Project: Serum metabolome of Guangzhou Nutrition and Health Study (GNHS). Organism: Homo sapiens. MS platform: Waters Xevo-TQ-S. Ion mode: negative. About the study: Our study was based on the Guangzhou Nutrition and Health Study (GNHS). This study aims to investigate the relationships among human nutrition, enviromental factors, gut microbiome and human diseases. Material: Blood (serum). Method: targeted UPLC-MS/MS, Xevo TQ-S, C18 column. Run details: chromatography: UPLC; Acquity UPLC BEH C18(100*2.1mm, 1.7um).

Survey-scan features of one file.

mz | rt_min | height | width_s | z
355.100 | 3.73 | 6.8e2 | 2 | -
237.800 | 3.75 | 4.8e4 | 1 | -
313.900 | 3.79 | 1.3e5 | 3 | -
320.096 | 3.79 | 3.0e5 | 3 | -
288.800 | 3.86 | 2.0e5 | 2 | -
283.800 | 3.87 | 2.1e4 | 1 | -
237.800 | 3.87 | 3.1e5 | 3 | -
237.800 | 4.02 | 3.2e4 | 2 | -
237.800 | 4.07 | 2.3e4 | 1 | -
253.900 | 4.12 | 3.5e3 | 1 | -
253.900 | 4.21 | 6.3e3 | 2 | -
355.100 | 4.28 | 2.6e4 | 1 | -
237.800 | 4.29 | 3.6e6 | 3 | -
